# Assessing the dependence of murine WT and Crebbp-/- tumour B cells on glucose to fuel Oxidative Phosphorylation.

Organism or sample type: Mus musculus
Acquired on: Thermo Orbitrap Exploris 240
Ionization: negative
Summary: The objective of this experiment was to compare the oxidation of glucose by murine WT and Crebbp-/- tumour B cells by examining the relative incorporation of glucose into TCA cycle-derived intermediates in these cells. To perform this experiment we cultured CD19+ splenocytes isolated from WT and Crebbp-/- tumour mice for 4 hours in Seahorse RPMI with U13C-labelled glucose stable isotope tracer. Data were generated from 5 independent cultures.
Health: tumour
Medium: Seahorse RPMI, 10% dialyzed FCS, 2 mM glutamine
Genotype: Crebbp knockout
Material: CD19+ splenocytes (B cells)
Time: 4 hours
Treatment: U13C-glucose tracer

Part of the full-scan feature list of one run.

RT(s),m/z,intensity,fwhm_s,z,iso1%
176,178.051,2.3e6,7,1,9
178,166.054,8.2e6,15,-,-
178,218.103,8.7e5,10,1,10
180,80.965,1.3e6,12,-,-
183,186.104,8.2e5,6,-,-
185,81.046,2.1e6,5,-,-
186,166.018,1.9e6,5,-,-
191,166.018,2.6e6,7,1,4
192,166.054,8.2e6,5,-,-
193,80.965,1.3e6,6,-,-
197,94.981,1.8e6,44,-,-
199,80.965,1.2e6,11,-,-
200,81.046,2.0e6,11,-,-
200,81.046,1.9e6,4,-,-
203,92.035,1.9e6,7,-,-
204,94.981,1.9e6,4,-,-
205,194.906,1.3e6,4,-,-
205,186.104,8.6e5,9,-,-
206,135.093,1.7e6,11,-,-
206,89.024,1.5e6,9,-,-
206,157.123,8.8e5,14,-,-
210,92.035,2.9e6,11,-,-
210,80.965,1.3e6,10,-,-
212,170.997,7.9e5,11,1,4
214,237.091,8.3e5,54,-,-
215,164.072,7.8e5,6,-,-
217,81.046,2.0e6,13,-,-
217,92.034,1.2e6,6,-,-
219,94.981,2.1e6,9,-,-
226,81.046,2.0e6,9,-,-
233,81.046,2.1e6,6,-,-
238,80.965,1.3e6,26,-,-
240,81.046,2.1e6,6,-,-
241,448.179,1.5e6,18,-,-
241,157.123,9.1e5,168,-,-
242,237.091,1.4e7,16,1,9
242,81.046,2.1e6,7,-,-
242,135.093,1.8e6,78,-,-
242,411.057,1.0e6,18,1,10
245,80.965,1.3e6,6,-,-
246,94.981,2.3e6,26,-,-
247,128.035,2.6e6,8,-,-
250,80.965,1.2e6,6,-,-
253,128.035,3.6e6,6,1,8
254,130.087,9.2e5,6,-,-
254,166.054,7.8e6,9,-,-
256,80.965,1.3e6,12,-,-
258,166.054,7.9e6,5,-,-
258,130.087,1.3e6,10,1,6
259,81.046,2.0e6,7,-,-
263,166.054,7.9e6,6,-,-
270,81.046,2.1e6,11,-,-
271,94.981,2.5e6,6,-,-
272,194.906,7.8e5,4,-,-
275,80.965,1.2e6,11,-,-
276,166.054,8.1e6,11,-,-
276,169.098,8.1e5,10,-,-
280,94.981,2.5e6,33,-,-
281,81.046,2.0e6,10,-,-
282,130.087,1.1e6,7,1,7
282,169.098,8.5e5,8,-,-
283,166.054,8.2e6,8,-,-
284,80.965,1.2e6,8,-,-
287,81.046,2.0e6,6,-,-
288,166.054,8.3e6,7,-,-
292,94.981,2.5e6,4,-,-
292,80.965,1.2e6,7,-,-
296,170.997,8.5e5,12,-,-
296,166.054,8.4e6,5,-,-
303,135.093,1.4e6,4,-,-
304,166.054,8.4e6,7,-,-
305,80.965,1.3e6,21,-,-
308,166.054,8.3e6,8,-,-
309,170.997,8.4e5,11,-,-
313,203.083,8.6e5,13,1,13
314,94.981,2.6e6,5,-,-
315,81.046,1.7e6,5,-,-
316,170.997,8.3e5,10,-,-
317,169.098,8.0e5,5,-,-
321,81.046,1.7e6,10,-,-
327,135.093,1.2e6,5,-,-
328,94.981,2.7e6,20,-,-
329,169.098,8.1e5,18,-,-
331,170.997,8.3e5,10,-,-
333,166.054,8.7e6,24,-,-
333,194.906,9.0e5,4,-,-
335,81.046,1.6e6,8,-,-
335,80.965,1.3e6,8,-,-
344,124.122,3.1e6,6,-,-
344,170.997,9.0e5,7,-,-
347,81.046,1.6e6,30,-,-
348,124.122,3.6e6,8,1,6
349,80.965,1.3e6,18,-,-
350,170.997,9.4e5,9,-,-
350,377.142,8.9e5,127,-,-
351,135.093,1.1e6,38,-,-
352,166.054,8.6e6,8,-,-
354,78.919,8.8e5,11,-,-
355,80.917,9.7e5,13,-,-
360,170.997,8.1e5,15,-,-
363,166.054,8.9e6,14,-,-
363,114.056,2.8e6,6,-,-
364,80.965,1.3e6,7,-,-
364,194.906,9.3e5,4,-,-
365,114.056,2.8e6,4,1,7
365,94.981,2.6e6,7,-,-
373,96.970,2.5e6,5,-,-
373,81.046,1.3e6,7,-,-
375,98.967,1.4e6,5,-,-
375,210.932,1.4e6,4,-,-
376,96.970,3.4e6,3,-,-
376,226.996,2.3e6,17,1,7
377,170.997,1.1e6,14,1,4
378,80.965,1.3e6,6,-,-
379,208.935,5.0e6,13,-,-
379,98.967,2.5e6,5,-,-
380,210.932,2.1e6,9,-,-
381,286.912,1.3e6,12,-,-
382,135.030,8.6e5,9,1,11
383,330.919,1.8e6,15,1,26
383,312.908,1.5e6,16,1,27
384,246.057,8.3e6,29,1,8
384,169.098,1.1e6,19,1,10
384,180.067,9.7e5,10,1,10
386,96.970,1.0e7,12,-,-
387,196.065,1.3e6,29,-,-
389,98.967,4.3e6,6,-,-
389,287.052,2.8e6,7,1,12
390,196.075,9.4e5,10,1,7
391,197.808,3.4e6,4,-,-
391,195.811,2.4e6,4,-,-
391,199.805,1.6e6,4,-,-
391,160.842,8.9e5,6,-,-
393,96.970,1.2e7,6,-,-
395,134.895,1.1e6,4,-,-
398,96.970,1.4e7,9,1,1
398,197.808,5.7e6,3,-,-
398,195.811,4.3e6,3,-,-
398,162.839,3.2e6,3,-,-
398,199.805,2.7e6,3,-,-
399,112.986,1.0e6,18,-,-
400,92.928,1.2e6,27,-,-
401,312.908,1.5e6,6,1,23
401,87.009,8.6e5,37,1,5
401,332.916,8.3e5,6,1,13
402,208.935,5.0e6,6,-,-
402,210.932,2.1e6,4,-,-
402,286.912,1.7e6,7,-,-
402,288.909,7.8e5,7,-,-
402,226.996,3.1e6,5,1,7
402,223.069,1.9e6,4,-,-
405,197.808,2.9e7,4,-,-
405,195.811,2.3e7,4,-,-
405,199.805,1.3e7,4,-,-
405,80.965,1.5e6,11,-,-
405,194.906,1.1e6,4,-,-
405,170.833,8.7e5,13,-,-
406,166.054,6.0e6,6,-,-
407,223.069,4.5e6,5,-,-
408,225.066,1.7e6,9,-,-
409,81.046,1.2e6,23,-,-
410,80.965,1.4e6,4,-,-
412,187.092,4.0e6,11,-,-
412,94.981,2.6e6,8,-,-
413,80.965,1.3e6,4,-,-
415,94.981,2.7e6,10,-,-
416,166.054,8.3e6,10,-,-
419,80.965,1.5e6,8,-,-
420,172.958,1.1e6,17,-,-
422,377.142,8.3e5,30,-,-
424,94.981,2.7e6,5,-,-
424,81.046,1.1e6,7,-,-
427,118.051,1.7e6,3,-,-
429,80.965,1.4e6,17,-,-
429,81.046,1.2e6,4,-,-
431,304.134,4.9e6,9,1,4
431,118.051,3.5e6,7,1,4
432,166.054,7.5e6,7,-,-
433,221.053,2.7e6,12,-,-
433,223.050,8.9e5,12,-,-
437,170.997,9.1e5,53,-,-
439,124.007,6.4e6,3,-,-
439,94.981,2.8e6,25,-,-
440,335.095,2.1e6,22,-,-
442,124.007,2.6e7,6,-,-
443,126.003,1.0e6,6,1,3
444,80.965,1.4e6,15,-,-
445,249.022,3.9e6,10,1,5
445,499.051,1.8e6,8,1,10
446,624.066,1.1e6,8,1,13
446,749.081,8.3e5,7,1,18
447,124.007,2.5e7,6,1,0
447,130.051,1.5e6,9,1,5
450,166.054,4.3e6,7,-,-
451,175.025,2.3e6,10,1,6
451,310.091,1.8e6,18,1,3
451,271.004,1.3e6,17,-,-
451,91.050,9.4e5,5,-,-
454,116.929,2.5e6,4,-,-
454,194.906,1.1e6,4,-,-
454,221.053,1.0e6,7,-,-
456,166.054,5.7e6,6,-,-
462,166.054,5.8e6,18,-,-
463,94.981,2.7e6,21,-,-
465,124.007,2.3e6,3,-,-
465,116.929,1.5e6,4,-,-
465,194.906,8.6e5,4,-,-
466,146.065,1.1e6,4,1,3
466,167.044,8.4e5,13,-,-
467,319.027,1.0e6,15,1,4
469,313.113,3.9e6,8,1,12
469,356.150,3.3e6,10,1,13
469,524.201,1.1e6,8,1,17
470,131.046,2.8e6,3,-,-
470,291.131,1.2e6,7,1,13
471,145.062,2.3e7,9,1,6
472,131.046,8.1e6,3,-,-
473,299.097,1.5e6,7,1,11
475,113.036,8.5e5,6,1,4
476,80.965,1.4e6,28,-,-
476,342.134,1.2e6,8,1,11
476,146.046,1.1e6,5,-,-
477,351.072,1.2e6,15,1,30
478,346.056,2.3e6,17,1,13
481,166.054,4.3e6,15,-,-
481,94.981,2.8e6,22,-,-
481,194.906,8.5e5,4,-,-
482,146.046,2.7e6,6,-,-
484,81.046,1.1e6,12,-,-
485,306.076,1.9e7,11,1,11
485,328.059,8.9e5,11,1,13
488,161.046,1.4e6,9,1,7
489,80.965,1.4e6,12,-,-
490,146.046,3.8e7,5,-,-
491,170.997,9.5e5,47,1,4
492,74.025,1.0e6,9,-,-
492,149.056,9.1e5,5,1,10
493,146.046,4.0e7,5,1,10
493,315.081,3.2e6,10,1,20
493,357.134,2.0e6,11,1,17
493,128.035,1.3e6,10,1,8
493,102.056,1.1e6,11,1,8
494,80.965,1.5e6,19,-,-
495,166.054,2.6e6,5,-,-
496,194.906,1.6e6,4,-,-
496,245.971,8.0e5,4,-,-
497,96.970,1.5e6,4,-,-
498,166.054,2.9e6,15,-,-
501,132.030,9.4e6,3,-,-
501,78.959,1.0e6,6,-,-
502,96.970,5.2e6,10,-,-
502,244.059,5.1e6,8,1,7
502,182.059,3.3e6,8,1,6
503,163.062,1.3e6,76,-,-
507,174.041,1.0e6,9,1,7
507,315.096,9.8e5,8,1,15
508,132.030,3.2e7,7,1,9
508,135.040,1.4e6,9,1,6
508,88.040,1.1e6,9,1,10
509,287.050,2.4e6,8,1,20
510,132.030,2.8e7,4,1,9
510,94.981,2.5e6,7,-,-
510,343.118,1.0e6,10,1,18
513,94.981,2.9e6,3,-,-
513,81.046,9.1e5,7,-,-
515,132.030,1.2e7,7,-,-
516,80.965,1.3e6,30,-,-
521,94.981,3.7e6,34,-,-
524,166.054,3.7e6,21,-,-
526,172.958,1.7e6,21,-,-
531,612.095,1.0e6,9,1,21
531,170.997,8.0e5,47,1,7
532,147.030,2.0e6,8,1,6
532,617.111,8.5e5,7,1,16
534,166.054,3.6e6,8,-,-
538,145.014,2.4e6,4,-,-
540,101.024,1.7e6,5,1,10
541,140.012,6.6e6,4,-,-
542,426.022,3.2e6,17,1,12
542,431.039,1.5e6,16,1,29
542,80.965,1.3e6,8,-,-
542,351.100,9.3e5,10,1,11
543,78.959,1.5e6,5,-,-
543,303.013,9.0e5,8,1,5
544,140.012,8.5e6,6,1,2
544,281.031,4.0e6,7,1,5
548,194.906,3.9e6,3,-,-
548,116.929,2.4e6,3,-,-
548,78.959,2.1e6,5,-,-
549,237.989,1.7e6,6,1,2
549,196.895,1.3e6,4,-,-
552,81.046,9.4e5,37,-,-
552,531.919,8.2e5,7,-,-
553,78.959,9.6e6,5,-,-
553,96.970,5.7e7,4,1,0
553,292.923,1.6e7,17,-,-
554,194.946,3.2e7,14,1,0
554,176.936,2.0e7,10,1,0
554,78.959,1.0e7,6,-,-
554,390.900,5.2e6,16,1,1
554,80.965,1.4e6,6,-,-
555,96.970,5.8e7,7,1,0
555,512.823,4.1e6,21,1,5
555,488.877,2.3e6,14,-,-
556,414.846,1.5e6,21,1,6
556,586.854,1.3e6,12,-,-
556,80.965,1.3e6,4,-,-
556,140.012,9.1e5,12,-,-
558,81.046,9.0e5,5,-,-
559,78.959,6.4e6,3,-,-
559,133.014,3.6e6,4,-,-
559,610.800,2.3e6,22,-,-
560,80.965,1.4e6,20,-,-
563,133.014,1.2e7,4,1,11
564,196.895,9.4e6,4,-,-
564,166.054,1.8e6,7,-,-
564,115.004,1.5e6,7,1,8
564,197.895,1.0e6,4,-,-
567,133.014,1.0e7,8,-,-
567,78.959,5.5e6,16,-,-
568,81.046,9.1e5,51,-,-
570,314.905,1.1e6,51,-,-
571,166.054,1.7e6,5,-,-
571,412.882,1.4e6,42,-,-
571,207.015,8.3e5,10,1,6
571,135.030,8.0e5,12,1,4
574,78.959,2.4e6,8,-,-
577,96.970,1.3e7,6,-,-
577,571.068,2.7e6,7,1,13
577,576.085,2.1e6,7,1,11
578,163.062,1.3e6,6,-,-
579,96.970,1.1e7,9,-,-
580,334.880,1.2e6,53,-,-
583,80.965,1.3e6,30,-,-
586,163.062,1.2e6,212,-,-
588,96.970,9.0e6,7,-,-
588,402.995,1.2e6,17,1,13
589,408.012,1.0e6,18,1,11
590,196.895,6.8e6,3,-,-
590,166.054,2.0e6,33,-,-
590,116.929,1.4e6,4,-,-
590,194.906,1.1e6,3,-,-
592,308.057,8.6e5,198,-,-
593,96.970,7.4e6,4,-,-
595,254.913,1.5e6,50,-,-
596,170.997,7.8e5,57,-,-
600,505.988,1.5e6,33,1,12
601,96.960,1.9e6,6,-,-
602,96.970,6.0e6,6,-,-
602,196.895,3.0e6,6,-,-
605,96.960,3.9e6,15,-,-
607,194.906,1.1e6,4,-,-
607,78.959,9.9e5,18,-,-
609,96.970,5.1e6,5,-,-
611,96.970,5.3e6,11,-,-
613,196.895,1.2e6,7,-,-
613,80.965,1.2e6,7,-,-
618,166.054,2.0e6,12,-,-
619,96.960,5.4e6,6,-,-
619,194.906,1.1e6,4,-,-
620,96.970,4.6e6,14,-,-
622,96.960,7.3e6,8,-,-
622,194.937,1.2e6,31,-,-
622,174.937,1.2e6,11,-,-
623,194.928,5.2e6,6,-,-
627,80.965,1.2e6,23,-,-
628,173.009,3.5e6,7,1,12
628,129.019,1.2e6,8,1,10
631,96.970,3.7e6,10,-,-
634,166.054,2.1e6,23,-,-
640,194.906,3.4e6,5,-,-
640,196.895,2.4e6,6,-,-
640,116.929,1.3e6,4,-,-
640,274.872,8.6e5,9,-,-
641,96.970,3.4e6,15,-,-
647,166.054,2.2e6,7,-,-
647,170.997,7.8e5,7,-,-
651,116.929,2.1e6,4,-,-
651,196.895,1.5e6,13,-,-
655,80.965,1.2e6,17,-,-
657,166.054,2.2e6,12,-,-
663,194.906,5.1e6,6,-,-
663,80.965,1.1e6,10,-,-
663,195.906,9.0e5,6,1,7
663,272.883,8.8e5,6,-,-
667,166.054,2.2e6,4,-,-
670,166.054,2.3e6,7,-,-
673,191.020,2.2e6,11,-,-
680,96.970,2.4e6,8,-,-
680,166.054,2.3e6,7,-,-
681,194.906,3.6e6,4,-,-
684,96.970,2.3e6,12,-,-
686,80.965,1.1e6,17,-,-
691,116.929,1.6e6,3,-,-
693,94.981,1.8e6,4,-,-
696,116.929,2.2e6,4,-,-
699,80.965,1.1e6,11,-,-
700,166.054,2.3e6,28,-,-
702,191.020,2.2e6,6,-,-
702,94.981,1.8e6,11,-,-
